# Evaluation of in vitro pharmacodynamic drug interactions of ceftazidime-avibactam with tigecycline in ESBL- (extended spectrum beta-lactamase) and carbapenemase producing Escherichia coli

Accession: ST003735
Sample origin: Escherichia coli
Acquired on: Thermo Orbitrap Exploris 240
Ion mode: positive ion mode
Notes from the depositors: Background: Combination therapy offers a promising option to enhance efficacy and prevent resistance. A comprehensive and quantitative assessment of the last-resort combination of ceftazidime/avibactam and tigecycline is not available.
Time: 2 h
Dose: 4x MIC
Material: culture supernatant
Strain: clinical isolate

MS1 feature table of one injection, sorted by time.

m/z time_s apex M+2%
732.3515 915 9.7e5 -
473.3441 916 1.5e6 -
100.0755 916 1.0e6 -
146.1286 917 2.5e6 -
166.0860 919 6.3e6 -
147.1126 919 4.5e6 -
86.0963 920 5.8e6 -
72.0806 920 3.8e6 -
90.0548 920 3.6e6 -
74.0599 920 9.4e5 -
262.1507 921 9.4e5 -
494.2458 922 8.0e5 -
489.3390 922 6.9e5 -
118.0861 923 5.6e6 -
517.3338 923 2.2e6 6
499.7537 924 7.2e5 -
383.2398 925 1.9e6 -
703.3521 925 9.6e5 -
436.7143 925 8.9e5 -
433.2289 925 6.8e5 -
222.6555 925 5.9e5 -
147.1126 926 4.5e6 -
234.1446 926 3.6e6 -
462.2562 930 2.1e6 -
555.2636 930 8.4e5 -
703.0178 930 8.1e5 -
416.2977 932 1.2e6 -
215.6477 933 1.4e6 -
273.0480 933 1.1e6 -
208.6525 933 7.9e5 -
381.2242 934 1.2e6 -
194.6494 935 8.3e5 -
547.2905 936 8.6e5 -
70.0650 937 4.2e6 -
72.0806 937 3.9e6 -
150.0581 937 3.9e6 -
618.8067 939 8.4e5 -
166.0860 940 6.4e6 -
582.2986 941 4.7e6 -
100.0755 941 9.9e5 -
704.8486 942 5.9e5 -
118.0861 943 5.5e6 -
72.0806 943 3.8e6 -
86.0963 944 6.3e6 -
186.1361 944 4.9e6 -
410.2735 944 5.8e5 -
117.0742 945 1.4e6 -
402.2819 946 2.5e6 -
201.6446 946 1.5e6 -
458.7273 947 5.9e5 -
70.0650 949 4.0e6 -
86.0962 950 5.9e6 -
72.0806 950 3.8e6 -
90.0548 950 3.5e6 -
132.0653 950 1.7e6 -
166.0860 951 5.9e6 -
187.6415 953 4.5e6 -
526.2976 955 4.1e6 5
263.6526 955 1.2e6 -
374.2633 955 5.7e5 -
72.0806 956 4.2e6 -
147.1126 956 4.0e6 -
374.2599 956 7.3e5 -
166.0860 957 6.5e6 -
179.1282 957 4.8e6 -
150.0581 957 4.1e6 -
74.0599 957 1.0e6 -
396.2578 957 6.9e5 -
381.2240 959 2.4e6 -
375.2728 959 1.4e6 -
100.0755 959 1.1e6 -
191.1156 959 6.0e5 -
246.1809 960 1.3e6 -
84.0806 960 8.7e5 -
461.3076 960 7.2e5 -
118.0860 962 5.3e6 -
72.0806 963 3.9e6 -
120.0653 963 2.7e6 -
402.2820 968 4.4e6 -
86.0963 969 5.5e6 -
72.0806 969 3.7e6 -
118.0861 970 4.9e6 -
201.6447 970 3.8e6 -
284.1714 970 1.4e6 -
234.0606 971 4.2e6 -
146.0446 971 1.4e6 -
216.0500 971 9.2e5 -
674.8384 974 1.0e6 -
461.3079 974 7.4e5 -
369.1258 976 6.3e5 8
309.1717 977 8.3e5 -
86.0963 979 5.8e6 -
166.0860 979 5.8e6 -
388.2915 981 1.2e6 -
433.2289 981 7.5e5 -
229.1477 982 6.6e5 -
156.5924 983 1.1e6 -
72.0806 984 3.7e6 -
90.0548 984 3.7e6 -
312.1775 984 3.7e6 -
86.0963 985 5.9e6 -
173.1339 985 6.0e5 -
86.0963 990 6.1e6 -
447.2347 990 3.0e6 -
374.2759 992 6.6e6 2
438.2708 992 1.1e6 -
72.0806 993 3.5e6 -
84.0806 993 8.2e5 -
90.0548 994 3.6e6 -
120.0806 994 1.6e6 -
100.0755 994 1.1e6 -
166.0860 995 6.2e6 -
86.0963 995 6.1e6 -
70.0650 995 4.0e6 -
150.0581 995 3.6e6 -
120.0653 995 2.5e6 -
266.1610 995 1.0e6 -
285.1686 996 7.7e5 -
413.2140 996 1.7e6 -
147.1126 997 2.8e6 -
110.0085 998 1.5e6 -
123.0401 999 1.0e6 -
150.0581 1000 3.4e6 -
73.5316 1000 9.0e5 -
94.0449 1000 7.8e5 -
110.0085 1001 5.0e6 14
147.1126 1001 2.6e6 -
265.0153 1002 2.5e6 29
152.0358 1002 2.4e6 7
241.9994 1002 1.9e6 26
223.9888 1002 1.7e6 31
128.0191 1002 1.7e6 17
123.0401 1002 1.5e6 15
169.0456 1002 1.4e6 17
337.9691 1002 6.5e5 43
111.0093 1002 6.1e5 -
86.0963 1005 5.4e6 -
86.0963 1008 5.6e6 -
72.0806 1008 3.7e6 -
166.0860 1009 5.8e6 -
153.0326 1009 1.5e6 -
90.0548 1011 3.5e6 -
86.0963 1012 6.1e6 -
150.0581 1012 3.5e6 -
120.0653 1012 2.4e6 -
72.0806 1014 3.8e6 -
413.2252 1017 1.7e6 -
683.8234 1019 9.2e5 -
120.0653 1020 2.5e6 -
156.0766 1020 3.6e6 -
285.1687 1020 1.9e6 -
266.1610 1020 1.4e6 -
306.1533 1020 1.4e6 -
322.1272 1020 6.6e5 -
70.0650 1021 4.0e6 -
567.3353 1021 7.0e5 -
86.0963 1022 6.2e6 -
166.0860 1022 6.2e6 -
72.0806 1022 4.0e6 -
150.0582 1022 3.7e6 -
284.1795 1022 6.9e5 -
118.0861 1023 5.8e6 -
90.0548 1023 3.5e6 -
147.1126 1023 2.8e6 -
84.0806 1023 7.3e5 -
369.1990 1025 6.4e5 -
166.0860 1027 6.2e6 -
120.0653 1027 2.6e6 -
72.0806 1028 3.8e6 -
74.0599 1028 1.0e6 -
90.0548 1029 3.1e6 -
491.7871 1029 9.9e5 -
118.0861 1030 5.4e6 -
70.0650 1030 4.0e6 -
84.0806 1030 6.3e5 -
120.0653 1031 2.5e6 -
72.0806 1032 3.5e6 -
86.0963 1034 6.1e6 -
104.0704 1034 2.1e6 -
118.0861 1037 5.3e6 -
147.1126 1040 2.5e6 -
100.0755 1041 1.0e6 -
118.0860 1042 5.3e6 -
404.2500 1042 1.5e6 -
72.0806 1044 3.5e6 -
166.0860 1044 6.3e6 -
86.0963 1044 6.2e6 -
90.0548 1044 3.6e6 -
150.0581 1044 3.5e6 -
120.0653 1044 2.5e6 -
84.0806 1044 6.3e5 -
376.2551 1047 8.5e5 -
438.2706 1048 2.8e6 4
219.6390 1049 1.1e6 -
72.0806 1050 3.7e6 -
118.0860 1051 5.3e6 -
100.0755 1051 1.0e6 -
74.0599 1055 8.9e5 -
104.0704 1059 1.8e6 -
90.0548 1061 3.5e6 -
86.0962 1062 5.5e6 -
104.0704 1062 1.9e6 -
100.0755 1062 9.5e5 -
147.1126 1064 1.9e6 -
70.0650 1066 3.4e6 -
72.0806 1066 3.2e6 -
166.0860 1067 5.8e6 -
90.0548 1067 3.7e6 -
74.0599 1067 8.1e5 -
118.0860 1069 4.6e6 -
120.0653 1069 2.5e6 -
133.0315 1069 6.4e5 -
76.0391 1070 6.2e5 -
118.0860 1072 4.4e6 -
90.0548 1072 3.5e6 -
74.0599 1073 8.0e5 -
72.0806 1074 3.1e6 -
132.0653 1076 1.4e6 -
120.0653 1077 2.5e6 -
74.0599 1077 8.2e5 -
166.0860 1078 5.9e6 -
86.0962 1078 5.3e6 -
118.0861 1079 4.4e6 -
100.0755 1082 8.8e5 -
74.0599 1085 8.1e5 -
133.0315 1088 6.7e5 -
86.0963 1089 4.7e6 -
90.0548 1089 3.6e6 -
70.0650 1089 3.2e6 -
132.0653 1089 1.3e6 -
72.0806 1090 2.8e6 -
147.1126 1090 1.3e6 -
90.0548 1092 3.7e6 -
120.0653 1095 2.6e6 -
86.0963 1098 4.2e6 -
76.0391 1098 8.0e5 -
132.0653 1100 1.3e6 -
72.0806 1103 2.7e6 -
150.0581 1104 3.4e6 -
147.1126 1105 1.3e6 -
118.0860 1105 4.1e6 -
166.0860 1106 5.9e6 -
132.0653 1109 1.5e6 -
166.0860 1110 5.7e6 -
70.0650 1110 3.3e6 -
100.0755 1112 8.1e5 -
86.0963 1113 4.4e6 -
120.0653 1113 2.5e6 -
76.0391 1113 9.1e5 -
166.0860 1117 6.0e6 -
74.0599 1117 7.9e5 -
72.0806 1119 2.6e6 -
120.0653 1119 2.6e6 -
118.0861 1120 4.1e6 -
132.0653 1120 1.6e6 -
147.1126 1121 1.1e6 -
76.0391 1121 8.9e5 -
120.0653 1122 2.6e6 -
86.0963 1124 4.1e6 -
132.0653 1124 1.6e6 -
86.0963 1128 4.0e6 -
74.0599 1128 7.4e5 -
166.0860 1129 5.8e6 -
118.0861 1129 3.8e6 -
90.0548 1129 3.6e6 -
130.0497 1129 6.3e5 -
90.0548 1131 3.2e6 -
86.0962 1132 4.0e6 -
132.0653 1132 1.8e6 -
131.1177 1132 7.2e5 -
76.0391 1133 8.9e5 -
60.0443 1133 6.1e5 -
118.0860 1135 3.8e6 -
166.0860 1136 6.1e6 -
76.0391 1136 9.6e5 -
74.0599 1136 7.7e5 -
130.0496 1136 6.9e5 -
86.0963 1137 3.9e6 -
120.0653 1137 2.6e6 -
90.0548 1140 3.6e6 -
72.0806 1140 2.4e6 -
166.0860 1141 5.8e6 -
76.0391 1141 9.1e5 -
132.0653 1142 1.9e6 -
60.0442 1146 6.9e5 -
86.0962 1149 3.9e6 -
132.0653 1149 2.0e6 -
60.0443 1149 7.2e5 -
70.0650 1153 3.6e6 -
120.0653 1153 2.7e6 -
166.0860 1156 5.8e6 -
147.1126 1156 1.0e6 -
76.0391 1156 9.6e5 -
74.0599 1156 8.1e5 -
132.0653 1157 2.0e6 -
74.0599 1158 7.3e5 -
130.0497 1159 8.6e5 -
76.0391 1160 9.5e5 -
86.0963 1161 4.0e6 -
90.0548 1161 3.4e6 -
131.1177 1161 7.6e5 -
132.0653 1163 2.1e6 -
76.0391 1163 8.6e5 -
118.0861 1165 3.7e6 -
166.0860 1165 5.9e6 -
86.0963 1165 3.9e6 -
150.0581 1165 3.3e6 -
76.0391 1165 9.0e5 -
74.0599 1165 7.3e5 -
133.0315 1165 6.7e5 -
90.0548 1166 3.3e6 -
132.0653 1166 2.1e6 -
76.0391 1167 8.4e5 -
90.0548 1168 3.3e6 -
86.0963 1169 3.8e6 -
60.0443 1171 8.3e5 -
76.0391 1172 1.0e6 -
166.0860 1174 5.6e6 -
90.0548 1176 3.2e6 -
132.0653 1176 2.1e6 -
86.0963 1177 3.7e6 -
167.0894 1177 6.1e5 -
120.0653 1181 2.7e6 -
72.0806 1181 2.4e6 -
166.0861 1182 5.8e6 -
132.0653 1182 2.1e6 -
72.0806 1185 2.4e6 -
86.0963 1187 3.8e6 -
130.0497 1189 9.5e5 -
60.0443 1189 8.7e5 -
72.0806 1190 2.3e6 -
86.0963 1190 3.9e6 -
118.0861 1192 3.7e6 -
74.0599 1193 7.5e5 -
130.0497 1194 1.0e6 -
90.0548 1195 3.3e6 -
132.0653 1196 2.2e6 -
72.0806 1198 2.3e6 -
